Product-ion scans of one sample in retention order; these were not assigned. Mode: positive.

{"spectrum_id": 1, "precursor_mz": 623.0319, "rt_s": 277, "msms": [[125.9664, 39], [287.9367, 47], [289.9326, 71], [291.9259, 44], [311.9374, 39], [329.9487, 49], [331.9436, 136], [349.9570, 41], [351.9522, 94], [353.9483, 50], [373.9566, 41], [393.9638, 225], [395.9595, 51], [413.9713, 143], [415.9663, 142], [455.9836, 201], [457.9814, 60], [475.9908, 231], [477.9865, 376], [478.9851, 41], [540.0052, 939], [541.0070, 101], [558.0147, 318], [559.0186, 40], [623.0312, 1000]]}

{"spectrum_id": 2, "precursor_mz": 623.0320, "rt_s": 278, "msms": [[247.9167, 38], [269.9254, 52], [287.9359, 46], [289.9325, 61], [290.9156, 43], [291.9269, 38], [311.9354, 43], [329.9474, 38], [331.9431, 104], [333.9412, 46], [351.9500, 81], [353.9484, 52], [373.9572, 39], [393.9644, 220], [413.9716, 126], [415.9680, 124], [455.9825, 192], [457.9796, 59], [475.9902, 227], [477.9847, 332], [478.9833, 45], [540.0043, 935], [541.0085, 95], [558.0150, 334], [559.0166, 40], [623.0319, 1000]]}

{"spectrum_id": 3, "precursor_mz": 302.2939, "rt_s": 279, "msms": [[88.0459, 102], [106.0601, 37], [258.2695, 27], [284.2814, 188], [302.2941, 1000]]}

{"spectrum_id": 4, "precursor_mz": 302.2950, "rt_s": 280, "msms": [[70.0308, 34], [88.0456, 56], [106.0575, 116], [284.2804, 182], [302.2941, 1000]]}

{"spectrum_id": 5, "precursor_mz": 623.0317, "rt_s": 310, "msms": [[125.9659, 55], [269.9240, 45], [287.9359, 49], [289.9316, 83], [290.9174, 70], [291.9259, 49], [292.9124, 41], [329.9496, 41], [331.9447, 109], [351.9508, 81], [353.9473, 42], [393.9637, 209], [395.9608, 43], [413.9717, 142], [415.9658, 132], [455.9828, 199], [457.9787, 53], [475.9900, 235], [477.9850, 379], [540.0045, 1000], [541.0060, 104], [558.0154, 281], [623.0316, 961]]}

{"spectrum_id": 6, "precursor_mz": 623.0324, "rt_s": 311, "msms": [[125.9655, 39], [269.9236, 44], [287.9344, 51], [289.9309, 82], [311.9362, 38], [331.9449, 108], [351.9514, 80], [353.9462, 39], [373.9565, 45], [393.9634, 222], [413.9700, 158], [415.9660, 143], [455.9823, 159], [457.9795, 56], [475.9888, 193], [477.9845, 359], [478.9822, 49], [540.0040, 927], [541.0076, 76], [558.0140, 287], [559.0190, 38], [623.0316, 1000]]}

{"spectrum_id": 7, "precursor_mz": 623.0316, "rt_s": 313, "msms": [[287.9336, 47], [289.9312, 58], [290.9151, 45], [291.9267, 40], [331.9445, 143], [333.9411, 46], [351.9511, 66], [353.9481, 47], [393.9647, 218], [395.9597, 43], [413.9713, 151], [415.9671, 112], [455.9837, 206], [457.9808, 67], [475.9899, 189], [477.9856, 359], [540.0046, 936], [541.0063, 107], [558.0153, 288], [623.0322, 1000]]}

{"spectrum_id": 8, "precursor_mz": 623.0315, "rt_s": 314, "msms": [[289.9310, 54], [329.9474, 44], [331.9439, 91], [351.9524, 67], [353.9497, 41], [373.9557, 41], [393.9626, 204], [395.9618, 45], [413.9715, 138], [415.9663, 130], [455.9824, 177], [457.9767, 54], [475.9897, 208], [477.9865, 354], [478.9846, 49], [540.0043, 914], [541.0089, 96], [558.0152, 277], [623.0323, 1000]]}

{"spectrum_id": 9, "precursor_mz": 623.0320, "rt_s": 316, "msms": [[289.9318, 64], [290.9162, 46], [291.9265, 52], [331.9449, 115], [333.9402, 45], [351.9517, 96], [393.9640, 219], [413.9707, 134], [415.9660, 123], [455.9847, 185], [457.9819, 65], [475.9892, 214], [477.9847, 358], [540.0042, 933], [541.0066, 95], [558.0144, 305], [623.0317, 1000]]}

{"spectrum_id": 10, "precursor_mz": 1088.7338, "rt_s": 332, "msms": [[184.0582, 52], [300.2784, 95], [666.6423, 1000], [667.6434, 628], [668.6458, 153], [669.6185, 50], [669.6492, 62]]}

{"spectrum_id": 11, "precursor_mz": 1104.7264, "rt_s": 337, "msms": [[282.2671, 60], [445.0678, 49], [664.6255, 58], [665.6255, 43], [680.6581, 44], [682.6363, 1000], [683.6390, 349], [684.6399, 151]]}

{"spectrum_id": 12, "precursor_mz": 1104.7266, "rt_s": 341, "msms": [[282.2666, 74], [283.0041, 64], [300.2794, 59], [664.6230, 140], [680.6526, 61], [682.6348, 1000], [683.6397, 426], [684.6393, 124]]}

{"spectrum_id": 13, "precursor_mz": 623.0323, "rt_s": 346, "msms": [[287.9370, 46], [289.9302, 59], [311.9387, 45], [331.9453, 125], [333.9394, 45], [351.9517, 82], [353.9462, 53], [373.9564, 51], [393.9641, 231], [395.9597, 54], [413.9700, 141], [415.9666, 113], [455.9839, 203], [457.9764, 59], [475.9915, 219], [477.9850, 395], [540.0041, 1000], [541.0054, 111], [558.0150, 323], [559.0184, 43], [623.0314, 997]]}

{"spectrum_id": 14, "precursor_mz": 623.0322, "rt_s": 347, "msms": [[269.9246, 41], [287.9387, 37], [289.9303, 57], [290.9156, 42], [331.9453, 94], [351.9516, 83], [353.9460, 50], [373.9602, 44], [393.9644, 201], [413.9713, 128], [415.9661, 124], [455.9832, 172], [457.9762, 55], [475.9902, 198], [477.9859, 370], [540.0043, 911], [541.0065, 91], [558.0147, 312], [623.0320, 1000]]}

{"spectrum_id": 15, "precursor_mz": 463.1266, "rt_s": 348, "msms": [[149.0223, 84], [167.0329, 76], [207.0136, 139], [208.0148, 48], [223.0476, 616], [224.0486, 89], [225.0269, 983], [226.0292, 239], [227.0245, 109], [266.9784, 51], [281.0421, 419], [282.0432, 109], [283.0213, 98], [284.9968, 169], [299.0516, 1000], [300.0515, 279], [301.0468, 183], [302.0523, 44], [355.0616, 147], [356.0657, 66], [359.0183, 51]]}

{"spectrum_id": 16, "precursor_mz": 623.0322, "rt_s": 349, "msms": [[125.9661, 39], [269.9245, 51], [287.9354, 57], [289.9315, 78], [290.9155, 45], [291.9285, 46], [311.9359, 43], [331.9458, 131], [333.9402, 39], [351.9514, 104], [352.9360, 39], [353.9466, 46], [373.9564, 47], [393.9632, 227], [413.9714, 140], [415.9658, 147], [455.9830, 192], [457.9796, 57], [475.9900, 212], [477.9846, 367], [540.0037, 956], [541.0067, 102], [558.0134, 325], [623.0322, 1000]]}

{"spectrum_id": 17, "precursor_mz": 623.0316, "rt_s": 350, "msms": [[125.9662, 46], [269.9252, 47], [287.9373, 42], [289.9320, 72], [290.9160, 51], [291.9291, 53], [329.9514, 42], [331.9438, 115], [351.9509, 102], [353.9460, 55], [391.9695, 47], [393.9649, 211], [395.9618, 55], [413.9705, 151], [415.9672, 133], [455.9837, 188], [457.9802, 63], [475.9889, 218], [477.9858, 370], [478.9808, 44], [540.0046, 977], [541.0052, 95], [558.0162, 319], [623.0320, 1000]]}

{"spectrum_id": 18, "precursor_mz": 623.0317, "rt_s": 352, "msms": [[287.9362, 59], [289.9310, 69], [290.9165, 37], [329.9476, 41], [331.9442, 108], [333.9403, 42], [351.9516, 82], [353.9467, 37], [393.9656, 199], [395.9613, 40], [413.9711, 140], [415.9662, 110], [455.9835, 215], [457.9806, 66], [475.9905, 198], [477.9855, 313], [540.0040, 815], [541.0097, 81], [558.0133, 269], [623.0320, 1000]]}

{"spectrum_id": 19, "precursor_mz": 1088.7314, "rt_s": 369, "msms": [[184.0561, 81], [300.2802, 66], [666.6400, 1000], [667.6454, 472], [668.6451, 134], [669.6559, 41]]}

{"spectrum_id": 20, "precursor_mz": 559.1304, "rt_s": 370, "msms": [[223.0488, 86], [225.0276, 52], [225.0504, 59], [283.2527, 57], [301.0471, 79], [357.0706, 72], [559.1290, 1000]]}

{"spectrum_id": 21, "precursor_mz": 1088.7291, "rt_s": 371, "msms": [[184.0486, 43], [666.6423, 1000], [667.6474, 445], [668.6467, 137]]}

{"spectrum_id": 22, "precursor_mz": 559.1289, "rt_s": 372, "msms": [[223.0486, 58], [224.0471, 35], [225.0219, 21], [225.0439, 23], [226.0268, 25], [227.0261, 25], [268.9847, 26], [284.9995, 41], [286.0020, 29], [286.9910, 34], [299.0475, 22], [300.0475, 22], [301.0480, 37], [302.0552, 22], [355.0653, 22], [356.0676, 23], [357.0631, 106], [358.0589, 42], [559.1297, 1000]]}

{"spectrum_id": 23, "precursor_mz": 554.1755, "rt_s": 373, "msms": [[73.0141, 109], [167.0355, 97], [207.0156, 119], [223.0474, 1000], [224.0506, 259], [225.0284, 528], [226.0285, 109], [227.0248, 62], [266.9881, 262], [268.9610, 101], [281.0385, 227], [283.0208, 79], [283.2483, 126], [284.9980, 680], [285.9972, 88], [286.9985, 82], [299.0506, 940], [300.0557, 306], [301.0469, 101], [303.0046, 77], [355.0627, 896], [356.0616, 471], [357.0560, 276], [359.0267, 66], [371.0905, 102], [372.0973, 166], [373.0845, 61], [551.6352, 217]]}

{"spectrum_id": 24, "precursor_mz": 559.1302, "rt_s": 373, "msms": [[223.0467, 70], [224.0464, 31], [225.0450, 39], [227.0250, 34], [281.0385, 27], [285.0032, 24], [285.9926, 20], [286.9936, 54], [299.0499, 55], [301.0536, 47], [301.1975, 23], [302.0508, 45], [355.0592, 48], [356.0621, 22], [357.0584, 54], [358.0566, 22], [559.1293, 1000]]}

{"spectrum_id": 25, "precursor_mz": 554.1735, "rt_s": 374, "msms": [[73.0132, 81], [207.0154, 144], [223.0465, 812], [224.0466, 213], [225.0263, 508], [226.0272, 75], [227.0058, 68], [266.9878, 148], [268.9682, 77], [281.0397, 328], [282.0404, 76], [284.2531, 60], [284.9958, 688], [285.9974, 153], [286.9986, 61], [297.0711, 60], [299.0480, 619], [300.0506, 154], [301.0487, 105], [355.0620, 1000], [356.0601, 367], [357.0614, 168], [358.0574, 76], [371.0970, 164], [372.0908, 158], [550.6329, 131], [551.6317, 185], [552.6116, 99]]}

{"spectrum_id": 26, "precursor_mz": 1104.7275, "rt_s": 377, "msms": [[300.2761, 72], [358.2794, 43], [445.0686, 81], [664.6209, 108], [680.6484, 64], [682.6352, 1000], [683.5842, 56], [683.6396, 586], [684.6384, 105]]}

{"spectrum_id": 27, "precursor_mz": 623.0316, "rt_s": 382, "msms": [[269.9243, 51], [289.9324, 64], [290.9162, 40], [329.9482, 37], [331.9438, 101], [351.9508, 76], [353.9469, 37], [393.9637, 215], [395.9579, 38], [413.9709, 125], [415.9683, 114], [455.9832, 195], [457.9810, 43], [475.9897, 230], [477.9857, 362], [478.9843, 46], [540.0045, 885], [541.0054, 101], [558.0155, 294], [623.0310, 1000]]}

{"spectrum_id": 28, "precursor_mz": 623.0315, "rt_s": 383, "msms": [[125.9661, 37], [287.9364, 38], [289.9307, 67], [291.9290, 45], [329.9491, 39], [331.9427, 99], [351.9516, 75], [353.9465, 53], [373.9555, 43], [393.9638, 204], [395.9594, 41], [413.9711, 119], [415.9677, 126], [455.9823, 200], [457.9797, 67], [475.9902, 227], [477.9859, 356], [540.0034, 871], [541.0072, 99], [558.0137, 310], [559.0204, 41], [623.0318, 1000]]}

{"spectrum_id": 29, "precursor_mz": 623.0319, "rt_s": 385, "msms": [[269.9237, 55], [287.9354, 40], [289.9314, 74], [290.9160, 53], [291.9254, 49], [329.9507, 44], [331.9436, 138], [351.9533, 92], [353.9467, 52], [393.9638, 230], [395.9597, 51], [413.9719, 182], [415.9666, 125], [455.9839, 209], [457.9828, 63], [475.9899, 232], [477.9848, 391], [478.9854, 40], [540.0041, 991], [541.0050, 112], [558.0161, 310], [623.0315, 1000]]}

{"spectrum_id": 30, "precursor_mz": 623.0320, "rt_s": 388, "msms": [[287.9361, 42], [289.9309, 65], [290.9162, 61], [291.9279, 49], [331.9435, 122], [333.9402, 40], [351.9514, 74], [353.9476, 47], [373.9567, 51], [393.9639, 229], [395.9601, 42], [413.9708, 139], [415.9656, 136], [455.9817, 214], [457.9800, 77], [475.9903, 210], [477.9867, 368], [478.9820, 42], [540.0042, 962], [541.0072, 93], [558.0155, 325], [559.0165, 50], [623.0325, 1000]]}

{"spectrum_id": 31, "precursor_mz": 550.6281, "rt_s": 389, "msms": [[109.0710, 41], [184.8689, 41], [550.6292, 1000]]}

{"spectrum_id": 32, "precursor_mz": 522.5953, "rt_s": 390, "msms": [[298.3360, 51], [522.5952, 1000]]}

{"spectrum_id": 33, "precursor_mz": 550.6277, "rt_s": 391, "msms": [[550.6279, 1000]]}

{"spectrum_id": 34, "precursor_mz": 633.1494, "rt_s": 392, "msms": [[223.0488, 80], [225.0267, 46], [284.9972, 58], [285.9946, 56], [287.0006, 94], [299.0553, 47], [301.0472, 67], [355.0608, 112], [356.0631, 109], [357.0620, 102], [431.0841, 49], [633.1495, 1000]]}

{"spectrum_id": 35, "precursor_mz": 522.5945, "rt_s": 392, "msms": [[161.1147, 56], [237.0943, 49], [268.2847, 51], [299.0509, 54], [522.5956, 1000]]}

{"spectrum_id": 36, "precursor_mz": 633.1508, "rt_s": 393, "msms": [[223.0468, 86], [224.0458, 20], [225.0299, 42], [225.0411, 48], [226.0264, 29], [227.0202, 20], [268.9807, 23], [281.0390, 17], [284.9966, 27], [285.9974, 41], [286.9977, 49], [287.9947, 27], [299.0499, 49], [300.0520, 22], [301.0510, 28], [355.0594, 77], [356.0566, 77], [357.0610, 69], [358.0608, 49], [360.0156, 27], [361.0185, 36], [371.0920, 23], [372.0966, 16], [373.0826, 27], [375.0693, 19], [431.0808, 37], [631.4581, 18], [633.1497, 1000]]}

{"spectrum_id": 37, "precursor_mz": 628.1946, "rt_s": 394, "msms": [[149.0211, 57], [167.0340, 62], [223.0481, 527], [224.0500, 129], [225.0276, 279], [266.9843, 130], [281.0360, 105], [284.9971, 465], [286.0017, 135], [286.9963, 69], [297.0699, 59], [299.0497, 506], [300.0504, 171], [301.0499, 100], [303.0092, 76], [341.0080, 81], [355.0609, 1000], [356.0616, 334], [357.0582, 242], [359.0205, 252], [360.0213, 80], [361.0182, 49], [371.0930, 202], [372.0906, 81], [373.0783, 53], [429.0868, 99], [430.0845, 60], [625.0375, 95]]}

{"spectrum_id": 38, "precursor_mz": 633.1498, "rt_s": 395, "msms": [[149.0246, 15], [223.0464, 47], [224.0479, 26], [225.0278, 38], [225.0461, 41], [226.0266, 18], [227.0272, 30], [268.9862, 15], [282.0403, 17], [284.9973, 58], [285.9966, 27], [286.9977, 47], [299.0546, 32], [300.0511, 35], [301.0509, 64], [302.0502, 21], [341.0115, 16], [355.0614, 61], [356.0606, 58], [357.0593, 106], [358.0613, 52], [359.0205, 20], [360.0238, 23], [361.0177, 42], [371.0875, 14], [373.0902, 35], [631.4924, 14], [633.1501, 1000]]}

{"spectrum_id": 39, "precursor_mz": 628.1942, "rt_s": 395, "msms": [[73.0141, 80], [149.0225, 81], [167.0338, 82], [207.0155, 58], [223.0473, 533], [224.0488, 87], [225.0259, 182], [227.0285, 49], [266.9852, 119], [267.9881, 53], [281.0395, 83], [284.9975, 447], [285.9974, 100], [286.9951, 102], [297.0701, 57], [299.0508, 501], [300.0515, 179], [303.0073, 45], [341.0069, 64], [355.0612, 1000], [356.0608, 311], [357.0597, 121], [359.0196, 221], [360.0201, 51], [371.0929, 247], [372.0924, 85], [429.0815, 71], [625.0378, 63]]}

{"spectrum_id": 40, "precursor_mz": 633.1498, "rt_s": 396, "msms": [[73.0139, 18], [167.0327, 16], [223.0479, 107], [224.0475, 26], [225.0440, 42], [226.0277, 21], [227.0283, 37], [266.9863, 22], [267.9896, 16], [268.9850, 18], [281.0363, 28], [282.0417, 19], [284.9997, 41], [285.9982, 21], [286.9950, 40], [299.0507, 46], [300.0518, 38], [301.0487, 73], [355.0621, 122], [356.0623, 49], [357.0597, 170], [358.0588, 84], [360.0174, 22], [361.0196, 60], [373.0892, 26], [374.0937, 28], [447.1069, 16], [633.1506, 1000]]}

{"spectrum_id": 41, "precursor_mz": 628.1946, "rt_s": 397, "msms": [[73.0142, 145], [149.0222, 73], [207.0164, 47], [223.0477, 410], [224.0481, 111], [225.0276, 290], [266.9839, 95], [281.0395, 120], [284.9968, 547], [285.9992, 228], [297.0734, 69], [299.0505, 511], [300.0504, 112], [301.0503, 78], [302.0529, 48], [303.0066, 79], [341.0123, 79], [355.0613, 1000], [356.0608, 315], [357.0622, 205], [359.0209, 316], [360.0225, 81], [361.0141, 88], [371.0919, 107], [372.0920, 58], [373.0918, 57], [429.0884, 46], [625.0374, 107]]}

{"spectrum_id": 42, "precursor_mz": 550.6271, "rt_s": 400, "msms": [[109.0757, 30], [123.0160, 40], [184.8693, 31], [298.3368, 44], [351.2055, 32], [547.4629, 28], [548.6067, 59], [550.6297, 1000]]}

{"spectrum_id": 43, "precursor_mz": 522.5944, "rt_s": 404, "msms": [[298.3426, 33], [522.5956, 1000]]}

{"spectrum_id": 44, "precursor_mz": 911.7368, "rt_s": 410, "msms": [[319.2161, 104], [615.4924, 112], [657.4998, 87], [909.7117, 199], [911.7361, 1000]]}

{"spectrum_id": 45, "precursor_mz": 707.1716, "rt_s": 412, "msms": [[184.0520, 72], [223.0473, 45], [225.0425, 22], [282.0392, 19], [284.9916, 29], [286.9940, 22], [299.0528, 24], [300.0444, 23], [301.0503, 57], [342.0008, 21], [355.0612, 76], [356.0624, 53], [357.0619, 72], [358.0606, 22], [359.0225, 25], [360.0172, 28], [361.0155, 76], [372.0914, 31], [373.0923, 30], [375.0868, 28], [429.0874, 23], [431.0859, 27], [446.1151, 18], [607.3891, 29], [704.5885, 24], [705.4821, 23], [707.1703, 1000]]}

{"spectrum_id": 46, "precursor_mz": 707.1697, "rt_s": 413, "msms": [[167.0347, 25], [184.0542, 25], [223.0481, 46], [224.0493, 21], [225.0306, 28], [281.0360, 19], [283.0380, 22], [284.9955, 39], [286.9951, 34], [299.0477, 33], [300.0514, 38], [301.0435, 77], [343.0067, 19], [355.0610, 98], [356.0635, 91], [357.0580, 111], [358.0587, 40], [359.0189, 31], [359.0635, 19], [360.0219, 24], [361.0203, 45], [371.0905, 22], [372.0984, 23], [373.0927, 23], [429.0836, 23], [431.0850, 30], [705.4841, 23], [707.1711, 1000]]}

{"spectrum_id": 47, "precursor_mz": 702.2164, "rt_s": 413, "msms": [[73.0138, 91], [149.0215, 100], [167.0343, 101], [223.0475, 559], [224.0482, 90], [225.0292, 145], [281.0428, 91], [284.9974, 397], [286.9977, 77], [297.0706, 94], [299.0518, 518], [300.0508, 201], [301.0468, 76], [341.0100, 208], [355.0617, 1000], [356.0619, 366], [357.0609, 234], [358.0592, 99], [359.0206, 650], [360.0205, 253], [361.0221, 108], [371.0939, 203], [372.0974, 106], [373.0764, 70], [429.0835, 286], [430.0824, 108], [431.0828, 83], [445.1136, 77]]}

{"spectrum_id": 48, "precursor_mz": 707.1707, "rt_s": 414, "msms": [[167.0360, 19], [184.0538, 17], [223.0480, 56], [224.0488, 17], [225.0261, 33], [225.0474, 27], [226.0301, 15], [283.0371, 15], [284.9988, 35], [286.0004, 24], [286.9967, 41], [299.0516, 42], [300.0501, 45], [301.0522, 36], [303.0122, 13], [355.0616, 101], [356.0609, 74], [357.0584, 96], [358.0612, 22], [359.0192, 31], [360.0194, 23], [361.0197, 47], [371.0919, 15], [373.0859, 20], [429.0816, 17], [430.0855, 26], [431.0807, 21], [707.1705, 1000]]}

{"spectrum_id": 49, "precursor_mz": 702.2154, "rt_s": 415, "msms": [[73.0138, 50], [149.0216, 105], [167.0342, 109], [223.0483, 414], [224.0463, 71], [225.0284, 182], [266.9856, 70], [281.0391, 148], [284.9975, 345], [285.9985, 61], [297.0716, 109], [299.0500, 559], [300.0518, 104], [301.0477, 100], [303.0096, 65], [341.0083, 99], [355.0619, 1000], [356.0629, 369], [357.0590, 157], [359.0198, 538], [360.0219, 145], [361.0185, 94], [371.0940, 227], [372.0946, 95], [373.0868, 103], [429.0820, 267], [430.0851, 118], [431.0786, 65]]}

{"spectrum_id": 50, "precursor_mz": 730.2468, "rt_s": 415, "msms": [[184.0543, 1000], [185.0550, 71], [335.2137, 64], [686.4435, 179], [727.5976, 45]]}

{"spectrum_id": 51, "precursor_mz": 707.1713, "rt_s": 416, "msms": [[73.0142, 10], [149.0211, 12], [167.0362, 17], [184.0561, 11], [223.0480, 25], [224.0489, 19], [225.0331, 15], [282.0382, 11], [283.0317, 13], [284.9966, 38], [285.9924, 15], [286.9951, 30], [297.0713, 11], [299.0531, 38], [300.0506, 21], [301.0490, 39], [355.0620, 64], [356.0639, 56], [357.0592, 100], [358.0591, 23], [359.0175, 34], [360.0178, 28], [361.0197, 43], [371.0947, 21], [372.0916, 13], [373.0881, 22], [431.0804, 22], [707.1700, 1000]]}

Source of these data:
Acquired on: impact HD
Run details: run type: blank
Data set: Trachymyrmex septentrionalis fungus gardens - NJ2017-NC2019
